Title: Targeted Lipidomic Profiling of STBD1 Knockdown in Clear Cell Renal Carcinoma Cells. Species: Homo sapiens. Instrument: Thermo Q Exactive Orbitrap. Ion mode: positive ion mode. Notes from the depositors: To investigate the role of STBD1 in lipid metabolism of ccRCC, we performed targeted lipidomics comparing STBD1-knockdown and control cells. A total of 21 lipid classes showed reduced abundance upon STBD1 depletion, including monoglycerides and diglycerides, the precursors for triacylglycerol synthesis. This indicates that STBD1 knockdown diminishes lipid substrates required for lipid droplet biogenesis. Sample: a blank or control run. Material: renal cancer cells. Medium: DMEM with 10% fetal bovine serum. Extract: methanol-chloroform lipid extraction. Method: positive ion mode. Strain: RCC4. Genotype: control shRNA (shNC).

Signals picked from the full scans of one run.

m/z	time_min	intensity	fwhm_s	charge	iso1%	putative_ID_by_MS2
651.677	11.26	7.0e5	8	1	48
806.607	11.32	7.1e5	10	1	51
596.599	11.38	8.2e6	8	1	41
748.622	11.38	3.4e6	16	1	46	PC O-34:0, C42H86NO7P [M+H]+
593.635	11.46	5.9e6	8	1	43
758.222	11.46	4.0e6	8	1	74
651.554	11.46	1.9e6	8	1	41
774.638	11.48	4.9e6	18	1	50	PC O-36:1, C44H88NO7P [M+H]+
994.717	11.48	2.9e6	7	1	62
972.736	11.48	1.7e6	7	1	61
796.620	11.48	1.5e6	10	1	49
770.604	11.48	8.3e5	16	1	43
730.575	11.51	4.5e6	10	1	47
752.557	11.51	1.0e6	10	1	43	C41H80NNaO7P+
621.666	11.54	2.9e6	8	1	45
968.702	11.54	7.0e5	6	1	62
622.614	11.56	1.7e6	8	1	42
591.497	11.59	7.6e6	8	1	39
1160.004	11.59	7.0e5	6	1	75
813.685	11.62	3.9e6	10	1	52	C47H93N2O6P [M+H]+
665.693	11.62	7.2e5	6	1	41
835.667	11.64	1.2e6	10	1	52
617.512	11.67	6.0e6	10	1	40	C37H70NaO5+
717.735	11.69	1.7e7	10	1	52
732.590	11.69	1.4e6	11	1	46
667.528	11.69	1.2e6	8	1	44
787.670	11.69	1.0e6	11	1	54
790.633	11.69	7.8e5	13	1	50	PC 36:0, C44H88NO8P [M+H]+
359.371	11.72	1.6e6	10	2	50
643.528	11.75	2.1e6	10	1	44
816.649	11.75	1.6e6	16	1	51	PC 38:1, C46H90NO8P [M+H]+
842.665	11.78	7.9e5	19	1	57	C48H92NO8P [M+H]+
616.565	11.91	8.4e5	8	1	41
635.682	11.91	8.0e5	8	1	42
832.665	11.94	1.3e7	8	1	53
810.683	11.94	4.0e6	8	1	53	HexCer 42:2;O2, C48H91NO8 [M+H]+
792.672	11.94	2.0e6	8	1	55
848.638	11.94	6.5e5	8	1	50
463.449	11.99	1.0e7	7	1	30
806.649	11.99	7.2e6	8	1	51
784.667	11.99	2.2e6	8	1	53	HexCer 40:1;O2, C46H89NO8 [M+H]+
766.656	11.99	1.0e6	8	1	58
668.596	12.02	1.8e6	6	1	44
815.701	12.05	1.0e6	13	1	51	SM 42:1;O2, C47H95N2O6P [M+H]+
660.678	12.18	2.0e6	7	1	47
834.681	12.30	3.8e6	8	1	53
812.699	12.30	1.5e6	8	1	52
1136.805	12.32	7.1e5	8	1	70
1158.787	12.32	6.2e5	8	1	66
808.664	12.35	2.4e6	6	1	50
786.683	12.35	1.1e6	8	1	54
832.242	12.41	1.3e7	7	1	81
859.252	12.41	2.0e6	7	1	81
820.665	12.52	9.0e5	8	1	52
974.752	12.60	2.0e6	7	1	59
996.734	12.60	2.0e6	7	1	63
577.517	12.63	8.4e5	7	1	39
624.629	12.68	2.3e6	8	1	45
1216.067	12.68	9.0e5	8	1	79
647.459	12.71	2.0e7	6	1	47
619.528	12.71	9.7e6	8	1	41
645.544	12.76	2.7e6	10	1	43
815.701	12.79	1.6e6	15	1	51	C47H96N2O6P+
670.611	12.95	1.1e7	6	1	47
648.629	12.95	5.0e6	6	1	47	Cer 42:2;O2, C42H81NO3 [M+H]+
630.619	12.95	4.9e6	6	1	44
1318.235	12.95	7.5e5	6	1	95
860.696	12.95	7.4e5	6	1	57
644.596	13.01	3.9e6	8	1	46
604.603	13.01	2.4e6	8	1	46	Cer 40:1;O2, C40H79NO3 [M+H-H2O]+
622.614	13.01	2.2e6	8	1	46	Cer 40:1;O2, C40H79NO3 [M+H]+
834.680	13.03	2.2e7	6	1	54
812.698	13.03	9.9e6	6	1	52	HexCer 42:1;O2, C48H93NO8 [M+H]+
794.687	13.03	5.0e6	6	1	51
632.633	13.03	1.3e6	8	1	47
1646.372	13.03	1.1e6	6	1	106
789.804	13.03	9.8e5	110	1	57
850.655	13.03	8.6e5	8	1	51
650.641	13.03	7.0e5	11	1	49
802.633	13.06	6.5e5	10	1	45
670.611	13.17	2.5e6	8	1	50
648.630	13.17	9.3e5	8	1	51
630.619	13.17	9.0e5	8	1	47
906.261	13.19	1.8e7	6	1	88
933.271	13.19	2.6e6	8	1	89
565.640	13.27	8.5e6	8	1	42
672.627	13.33	2.1e6	7	1	45
650.646	13.33	1.9e6	7	1	46
836.696	13.39	4.0e6	7	1	53
814.715	13.39	2.1e6	7	1	54
624.630	13.39	9.1e5	7	1	44
646.612	13.39	8.6e5	7	1	42
658.612	13.55	7.5e5	8	1	50
605.549	13.69	8.1e5	7	1	40
647.559	13.72	3.7e6	7	1	43
482.955	13.83	4.3e6	7	2	65
1007.290	13.91	2.3e6	8	1	93
1021.306	13.91	6.3e5	8	1	97
981.280	13.94	1.5e7	6	1	91
980.279	13.94	1.5e7	6	-	-
698.643	13.94	7.0e5	8	1	49
862.711	14.02	6.9e5	6	1	54
672.627	14.05	1.3e7	8	1	47
632.635	14.05	7.2e6	6	1	47	Cer 42:1;O2, C42H83NO3 [M+H-H2O]+
650.645	14.05	7.0e6	6	1	46	Cer 42:1;O2, C42H83NO3 [M+H]+
1322.266	14.05	1.4e6	6	1	95
830.664	14.05	1.2e6	10	1	48
688.601	14.05	6.2e5	8	1	45
652.661	14.38	2.4e6	7	1	47
674.643	14.38	2.3e6	8	1	47
1054.298	14.60	1.5e7	6	1	104
1081.308	14.60	1.8e6	6	1	108
700.659	14.90	6.8e5	8	1	53
533.527	14.96	3.8e6	7	1	35
1128.318	15.07	1.3e7	5	1	111
1155.328	15.07	1.3e6	8	1	106
747.807	15.09	1.1e6	6	1	55
550.593	15.39	1.5e6	7	1	44
885.673	15.42	3.4e6	6	1	66
880.718	15.42	3.1e6	6	1	63
863.691	15.42	2.0e6	6	1	63
1202.336	15.45	9.7e6	6	1	116
1229.347	15.45	7.5e5	6	1	115
561.558	15.69	1.3e6	6	1	41
775.838	15.69	9.8e5	6	1	54
1276.356	15.72	8.1e6	5	1	127
1304.367	15.72	7.8e5	5	1	99
603.535	15.85	1.0e6	10	1	41	C39H71O4+
601.520	15.85	8.7e5	8	1	40	C39H70O5 [M+H-H2O]+
794.724	15.91	2.0e6	8	1	53
799.679	15.91	1.3e6	8	1	52
768.708	15.91	1.3e6	6	1	55
773.663	15.91	8.5e5	6	1	51
1351.375	15.96	6.2e6	6	1	107
820.739	15.96	1.3e6	8	1	58	TG 48:2, C51H94O6 [M+NH4]+
825.694	15.96	9.0e5	8	1	58
846.755	15.99	9.0e5	11	1	60	TG 50:3, C53H96O6 [M+NH4]+
851.710	15.99	6.4e5	10	1	52
719.574	16.04	6.9e5	6	-	-
877.726	16.04	6.8e5	8	1	57
872.771	16.07	1.3e6	8	1	61
603.535	16.07	1.2e6	8	1	46	C39H72O5 [M+H-H2O]+
577.520	16.07	1.0e6	8	1	39
922.786	16.10	1.4e6	8	1	65
927.742	16.10	7.9e5	8	1	65
948.802	16.10	7.1e5	6	1	72
808.739	16.12	6.2e5	8	1	61
803.869	16.15	8.1e6	6	1	59
1424.393	16.15	3.1e6	5	1	137
830.886	16.17	1.3e6	11	-	-
929.757	16.20	1.3e6	6	1	63
924.802	16.23	3.2e6	6	1	62	TG 56:6, C59H102O6 [M+NH4]+
898.786	16.23	2.5e6	6	1	58
903.742	16.23	1.2e6	8	1	63
950.818	16.23	1.2e6	9	1	71	TG 58:7, C61H104O6 [M+NH4]+
834.753	16.25	2.7e7	8	1	52
1646.520	16.25	4.4e6	6	1	106
829.883	16.25	1.9e6	11	-	-
338.342	16.25	8.0e5	262	-	-	C22H43NO [M+H]+
207.446	16.25	7.8e5	4	-	-
892.713	16.25	6.6e5	6	1	50
829.799	16.28	2.6e8	6	1	57
570.547	16.28	2.0e7	6	1	37
828.793	16.28	1.9e7	6	-	-
822.755	16.28	1.6e7	6	1	61	TG 48:1, C51H96O6 [M+NH4]+
796.739	16.28	8.4e6	6	1	52	TG 46:0, C49H94O6 [M+NH4]+
523.472	16.28	7.0e6	6	1	38
913.892	16.28	4.8e6	6	1	74
871.846	16.28	4.0e6	6	1	70
899.877	16.28	3.7e6	6	1	77
857.830	16.28	2.3e6	6	1	58
850.728	16.28	2.2e6	6	1	55
856.810	16.28	2.2e6	6	-	-
885.861	16.28	2.1e6	6	1	57
843.814	16.28	1.6e6	6	1	56
833.747	16.28	1.6e6	6	-	-
569.541	16.28	1.6e6	6	-	-
855.814	16.28	1.0e6	6	-	-
577.520	16.28	1.0e6	8	-	-	C37H69O4+
549.488	16.28	7.9e5	8	1	43	C35H66O5 [M+H-H2O]+
902.741	16.28	7.5e5	6	-	-
870.829	16.28	6.4e5	4	-	-
848.770	16.30	1.5e7	6	1	63	TG 50:2, C53H98O6 [M+NH4]+
827.710	16.30	1.7e6	8	-	-
801.695	16.30	8.9e5	8	1	56	C49H94O6 [M+Na]+
874.786	16.33	7.4e6	8	1	66
900.802	16.33	3.1e6	11	1	63
853.726	16.33	2.8e6	8	1	60
879.741	16.33	2.7e6	8	1	54
699.665	16.33	1.3e6	6	-	-
905.757	16.36	1.2e6	8	1	71
862.786	16.44	3.7e6	8	1	64	TG 51:2, C54H100O6 [M+NH4]+
836.770	16.44	3.5e6	6	1	56	TG 49:1, C52H98O6 [M+NH4]+
867.742	16.44	1.5e6	8	1	62
841.726	16.44	1.4e6	6	1	57
810.755	16.44	1.3e6	6	1	52
952.833	16.47	3.4e6	8	1	67	TG 58:6, C61H106O6 [M+NH4]+
888.802	16.47	1.4e6	8	1	67	TG 53:3, C56H102O6 [M+NH4]+
1572.430	16.47	1.2e6	5	1	148
978.849	16.49	1.4e6	8	1	73	C63H112NO6+
957.788	16.49	1.3e6	8	1	62	C61H106O6 [M+Na]+
926.817	16.52	2.3e6	13	1	67	TG 56:5, C59H104O6 [M+NH4]+
931.773	16.52	8.8e5	13	1	68
831.901	16.55	4.0e6	5	1	65
897.731	16.57	6.9e5	8	1	52
850.786	16.60	6.3e7	6	1	62
876.802	16.60	5.6e7	6	1	63	TG 52:2, C55H102O6 [M+NH4]+
824.770	16.60	3.3e7	6	1	59
902.817	16.60	1.8e7	6	1	64	TG 54:3, C57H104O6 [M+NH4]+
881.757	16.60	8.1e6	8	1	63
855.741	16.60	7.5e6	6	1	56
551.504	16.60	5.9e6	6	1	31	C35H67O4+
577.519	16.60	5.6e6	6	1	38	C37H69O4+
829.726	16.60	3.7e6	6	1	58
907.773	16.60	2.5e6	10	1	57
603.535	16.60	1.8e6	6	1	45	C39H71O4+
918.849	16.60	1.3e6	6	1	45
934.879	16.60	1.3e6	6	1	59
960.896	16.60	1.2e6	6	1	61
1647.450	16.60	1.1e6	5	1	142
1650.448	16.60	1.1e6	5	1	78
920.863	16.60	9.5e5	6	1	51
893.836	16.60	9.2e5	6	1	90
946.880	16.60	8.5e5	6	1	50
908.863	16.60	7.9e5	10	1	49
523.472	16.60	7.8e5	6	1	38	C33H63O4+
1689.498	16.60	7.5e5	6	-	-
579.534	16.60	7.1e5	6	-	-
369.352	16.62	9.6e5	8	1	27
928.833	16.65	1.8e6	11	1	68	TG 56:4, C59H106O6 [M+NH4]+
910.822	16.65	7.0e5	11	1	76	C59H104O5 [M+NH4]+
1722.468	16.71	1.1e6	5	-	-
1724.466	16.71	8.8e5	5	-	-
864.802	16.73	8.3e6	7	1	61	TG 51:1, C54H102O6 [M+NH4]+
890.817	16.73	6.6e6	7	1	61	TG 53:2, C56H104O6 [M+NH4]+
838.786	16.73	3.2e6	7	1	58	TG 49:0, C52H100O6 [M+NH4]+
954.849	16.73	2.8e6	8	1	66	TG 58:5, C61H108O6 [M+NH4]+
980.864	16.73	2.4e6	7	1	75	TG 60:6, C63H110O6 [M+NH4]+
869.757	16.73	2.3e6	7	1	57
895.773	16.73	1.9e6	7	1	66
916.833	16.73	1.6e6	7	1	74	TG 55:3, C58H106O6 [M+NH4]+
808.776	16.73	1.6e6	7	1	53	TG O-48:1, C51H98O5 [M+NH4]+
509.493	16.73	1.2e6	5	-	-
813.731	16.73	1.1e6	7	1	55
537.524	16.73	1.1e6	8	1	32
843.742	16.73	8.7e5	7	1	57	C52H100O6 [M+Na]+
959.804	16.73	8.1e5	7	1	64
563.540	16.73	8.1e5	7	1	36
985.820	16.73	7.3e5	7	1	76
535.509	16.73	7.1e5	7	-	-
1006.880	16.73	6.7e5	7	1	91	TG 62:7, C65H112O6 [M+NH4]+
834.791	16.76	1.3e6	8	1	64
860.807	16.76	6.2e5	8	1	63
369.352	16.79	7.0e7	6	1	30
680.633	16.79	1.9e6	5	-	-
930.849	16.84	8.2e6	8	1	67
909.788	16.84	7.1e6	6	1	58
935.805	16.84	1.4e6	8	1	50
974.911	16.84	6.6e5	9	1	79
878.818	16.86	8.4e7	6	1	61	TG 52:1, C55H104O6 [M+NH4]+
852.802	16.86	5.8e7	6	1	58
904.833	16.86	4.1e7	6	1	64	TG 54:2, C57H106O6 [M+NH4]+
883.773	16.86	1.1e7	6	1	62
857.757	16.86	6.5e6	6	1	62
579.535	16.86	6.1e6	6	1	35	C37H71O4+
605.550	16.86	3.3e6	6	1	42	C39H73O4+
551.504	16.86	3.2e6	6	1	31	C35H67O4+
577.519	16.86	3.0e6	6	1	39	C37H69O4+
817.921	16.86	2.0e6	6	1	49
920.864	16.86	1.5e6	6	1	49
962.911	16.86	1.4e6	6	1	68
936.894	16.86	1.3e6	5	1	60
948.895	16.86	1.2e6	6	1	53
894.845	16.86	1.1e6	11	1	48
912.837	16.86	1.1e6	8	1	59
922.878	16.86	9.4e5	6	1	68
603.535	16.86	9.3e5	6	1	39	C39H71O4+
934.880	16.86	7.4e5	6	-	-
938.854	16.86	7.0e5	8	1	67
956.864	16.89	1.1e6	8	1	67	TG 58:4, C61H110O6 [M+NH4]+
982.880	16.94	8.5e5	10	1	64	TG 60:5, C63H112O6 [M+NH4]+
563.540	16.97	6.4e6	5	1	41
892.833	16.97	4.0e6	6	1	64	TG 53:1, C56H106O6 [M+NH4]+
862.823	16.97	3.7e6	6	1	59
866.817	16.97	2.3e6	6	1	57
918.849	16.97	2.2e6	6	1	63	TG 55:2, C58H108O6 [M+NH4]+
867.778	16.97	1.6e6	8	1	53
589.556	16.97	1.4e6	6	1	41
897.788	16.97	9.3e5	6	1	55
537.524	17.00	8.2e6	7	1	39
836.807	17.00	7.7e6	7	1	57
810.792	17.00	4.5e6	7	1	55	TG O-48:0, C51H100O5 [M+NH4]+
841.762	17.00	4.0e6	7	1	59
815.747	17.00	3.2e6	7	1	58
819.781	17.00	1.0e6	7	1	53	C53H102O5 [M+H]+
932.864	17.08	1.1e7	6	1	69	TG 56:2, C59H110O6 [M+NH4]+
958.880	17.08	3.0e6	6	1	74	TG 58:3, C61H112O6 [M+NH4]+
937.819	17.08	2.3e6	6	1	61
880.833	17.10	3.6e7	6	1	64	TG 52:0, C55H106O6 [M+NH4]+
906.849	17.10	2.4e7	6	1	68	TG 54:1, C57H108O6 [M+NH4]+
885.788	17.10	6.1e6	6	1	63
911.804	17.10	4.7e6	6	1	63
579.535	17.10	2.9e6	6	1	38	C37H71O4+
964.926	17.10	1.4e6	6	1	70
607.566	17.10	1.2e6	6	1	41
940.869	17.10	1.1e6	6	1	71	C61H110O5 [M+NH4]+
605.551	17.10	1.1e6	6	1	47	C39H73O4+
984.895	17.10	9.2e5	6	1	65	TG 60:4, C63H114O6 [M+NH4]+
850.823	17.10	9.1e5	6	1	63	C54H104O5 [M+NH4]+
922.879	17.10	9.0e5	6	1	58
950.910	17.10	8.6e5	6	1	61
990.942	17.10	7.5e5	6	1	71
369.352	17.13	1.9e6	6	1	28
920.864	17.18	1.2e6	6	1	68	TG 55:1, C58H110O6 [M+NH4]+
946.880	17.18	9.7e5	6	1	63	TG 57:2, C60H112O6 [M+NH4]+
864.838	17.21	9.9e6	6	1	61
591.571	17.21	6.4e6	6	1	45
869.793	17.21	4.3e6	6	1	62
537.524	17.21	1.7e6	5	1	37
890.854	17.21	1.7e6	6	1	73
847.812	17.21	1.1e6	5	1	60	C55H107O5+
577.519	17.21	7.9e5	6	1	42	C37H69O4+
563.540	17.21	7.1e5	6	1	37
894.848	17.21	6.8e5	11	1	69	TG 53:0, C56H108O6 [M+NH4]+
565.556	17.24	9.3e6	5	1	40
838.823	17.24	5.9e6	5	1	60
843.778	17.24	3.4e6	6	1	59
821.796	17.24	1.1e6	6	1	61
551.504	17.24	6.9e5	6	1	34	C35H67O4+
934.880	17.29	7.2e6	6	1	64
960.896	17.29	6.2e6	6	1	69	TG 58:2, C61H114O6 [M+NH4]+
986.912	17.29	2.5e6	6	1	71	TG 60:3, C63H116O6 [M+NH4]+
939.835	17.29	1.2e6	6	1	66
965.851	17.29	1.2e6	6	1	63
908.865	17.32	6.7e6	6	1	62	TG 54:0, C57H110O6 [M+NH4]+
913.820	17.32	1.2e6	6	1	65
974.912	17.37	8.4e5	6	1	74	TG 59:2, C62H116O6 [M+NH4]+
948.896	17.40	6.4e5	6	1	66	TG 57:1, C60H114O6 [M+NH4]+
866.854	17.42	3.3e6	5	1	61
593.587	17.42	3.2e6	5	1	45
892.870	17.42	2.0e6	6	1	68
565.556	17.42	1.9e6	6	1	38
871.809	17.42	1.7e6	5	1	61
619.603	17.42	9.1e5	6	1	53
897.825	17.42	7.1e5	6	1	69	C57H110NaO5+
1014.943	17.45	1.5e6	6	1	75	TG 62:3, C65H120O6 [M+NH4]+
962.912	17.48	7.1e6	6	1	70	TG 58:1, C61H116O6 [M+NH4]+
988.927	17.48	5.2e6	6	1	69	TG 60:2, C63H118O6 [M+NH4]+
967.867	17.48	1.1e6	6	1	69
993.882	17.48	7.8e5	6	1	71
936.896	17.50	3.7e6	6	1	64
920.902	17.58	9.2e5	5	1	64	C59H114O5 [M+NH4]+
889.943	17.58	8.8e5	5	-	-
976.928	17.58	6.5e5	8	1	68	TG 59:1, C62H118O6 [M+NH4]+
369.352	17.61	7.8e5	6	1	29
1016.959	17.64	2.0e6	6	1	74	TG 62:2, C65H122O6 [M+NH4]+
990.943	17.66	4.7e6	6	1	71	TG 60:1, C63H120O6 [M+NH4]+
964.928	17.66	3.4e6	5	1	65	TG 58:0, C61H118O6 [M+NH4]+
995.899	17.66	6.4e5	6	1	76
948.932	17.74	6.3e5	5	1	68
992.959	17.82	1.6e6	5	1	71
1018.975	17.82	1.2e6	6	1	72	TG 62:1, C65H124O6 [M+NH4]+
369.352	17.82	8.8e5	6	1	30
369.352	18.04	8.8e5	7	1	30
453.229	20.36	2.1e6	19	1	16
439.214	20.38	1.2e6	21	1	14
352.108	20.38	9.7e5	19	1	9
789.804	20.52	1.3e7	6	1	57
395.406	20.52	6.1e6	6	2	55
736.777	20.52	2.3e6	6	1	52
863.877	20.52	2.3e6	6	1	57
432.442	20.52	2.0e6	5	2	65
811.786	20.52	1.7e6	6	1	57
226.951	20.52	9.5e5	15	1	3
537.522	20.52	7.1e5	6	1	34
430.914	20.54	6.5e5	15	1	8
